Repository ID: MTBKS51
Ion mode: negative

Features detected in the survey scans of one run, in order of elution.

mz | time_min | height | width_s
137.008 | 13.95 | 1.8e1 | 8
102.951 | 13.95 | 1.4e1 | 5
477.207 | 13.95 | 7.0e0 | 5
170.832 | 13.97 | 2.3e1 | 15
925.220 | 13.97 | 1.0e1 | 7
136.891 | 13.98 | 2.1e1 | 5
168.843 | 13.98 | 1.1e1 | 5
142.944 | 13.98 | 9.1e0 | 4
125.929 | 13.99 | 2.7e1 | 18
216.857 | 13.99 | 1.8e1 | 6
174.863 | 14.00 | 2.3e1 | 5
183.855 | 14.00 | 1.1e1 | 3
486.275 | 14.01 | 1.2e1 | 7
270.862 | 14.02 | 8.1e0 | 3
127.866 | 14.02 | 7.1e0 | 9
164.841 | 14.02 | 5.1e0 | 5
172.835 | 14.03 | 1.7e1 | 3
818.449 | 14.03 | 3.0e0 | 4
114.935 | 14.04 | 2.2e1 | 30
153.871 | 14.04 | 1.1e1 | 4
465.338 | 14.04 | 1.1e1 | 6
135.895 | 14.04 | 1.0e1 | 3
311.167 | 14.04 | 7.4e0 | 7
120.890 | 14.04 | 5.1e0 | 4
200.854 | 14.05 | 2.7e1 | 7
125.876 | 14.05 | 9.1e0 | 5
199.849 | 14.06 | 3.1e1 | 7
102.942 | 14.06 | 1.9e1 | 4
714.171 | 14.06 | 9.1e0 | 5
118.928 | 14.08 | 1.8e1 | 3
172.837 | 14.09 | 2.0e1 | 4
174.833 | 14.09 | 1.3e1 | 3
176.865 | 14.09 | 1.0e1 | 3
773.450 | 14.09 | 4.1e0 | 3
168.836 | 14.10 | 1.4e1 | 14
128.932 | 14.10 | 1.0e1 | 9
144.921 | 14.11 | 2.7e1 | 17
113.930 | 14.11 | 1.5e1 | 6
123.904 | 14.11 | 1.0e1 | 7
172.831 | 14.12 | 1.6e1 | 5
293.176 | 14.12 | 1.3e1 | 5
272.788 | 14.12 | 1.0e1 | 8
135.897 | 14.14 | 7.8e0 | 5
101.931 | 14.15 | 1.6e1 | 25
172.870 | 14.15 | 1.4e1 | 4
160.844 | 14.15 | 1.1e1 | 3
102.932 | 14.16 | 1.3e1 | 7
170.833 | 14.17 | 2.0e1 | 5
137.006 | 14.17 | 1.6e1 | 5
637.158 | 14.17 | 1.1e1 | 4
755.432 | 14.19 | 8.1e0 | 6
132.906 | 14.19 | 7.1e0 | 4
174.828 | 14.19 | 5.1e0 | 6
200.857 | 14.20 | 3.2e1 | 23
114.937 | 14.20 | 2.1e1 | 6
405.267 | 14.21 | 2.9e1 | 7
290.793 | 14.21 | 8.7e0 | 4
485.283 | 14.22 | 3.4e1 | 8
113.929 | 14.23 | 1.7e1 | 4
176.859 | 14.23 | 1.3e1 | 5
120.900 | 14.23 | 8.8e0 | 6
457.792 | 14.23 | 7.1e0 | 5
128.933 | 14.24 | 8.1e0 | 7
153.873 | 14.24 | 6.1e0 | 3
325.186 | 14.25 | 3.9e1 | 12
293.182 | 14.25 | 1.1e1 | 4
299.771 | 14.25 | 7.1e0 | 6
136.894 | 14.26 | 2.4e1 | 19
168.835 | 14.27 | 1.5e1 | 6
199.854 | 14.30 | 4.2e1 | 8
134.895 | 14.31 | 4.4e1 | 6
170.832 | 14.31 | 2.0e1 | 7
172.863 | 14.32 | 1.0e1 | 5
125.873 | 14.32 | 7.1e0 | 5
113.929 | 14.34 | 1.8e1 | 5
113.932 | 14.35 | 1.8e1 | 4
353.209 | 14.36 | 2.0e1 | 5
421.225 | 14.37 | 1.8e1 | 7
172.869 | 14.37 | 1.4e1 | 4
137.010 | 14.38 | 1.4e1 | 5
406.268 | 14.38 | 1.2e1 | 9
117.925 | 14.38 | 4.1e1 | 15
112.988 | 14.39 | 1.6e1 | 6
104.932 | 14.39 | 6.0e0 | 4
283.778 | 14.39 | 5.1e0 | 4
197.857 | 14.40 | 1.3e1 | 3
142.945 | 14.40 | 7.1e0 | 5
102.936 | 14.41 | 1.8e1 | 19
198.850 | 14.41 | 5.1e0 | 5
144.923 | 14.42 | 2.9e1 | 18
216.851 | 14.42 | 2.5e1 | 6
293.187 | 14.42 | 1.8e1 | 3
137.008 | 14.42 | 1.4e1 | 7
199.851 | 14.43 | 4.5e1 | 7
118.929 | 14.43 | 2.3e1 | 4
210.823 | 14.43 | 9.1e0 | 6
457.797 | 14.43 | 7.1e0 | 3
135.897 | 14.44 | 9.2e0 | 9
128.928 | 14.45 | 1.0e1 | 12
713.158 | 14.48 | 1.8e1 | 4
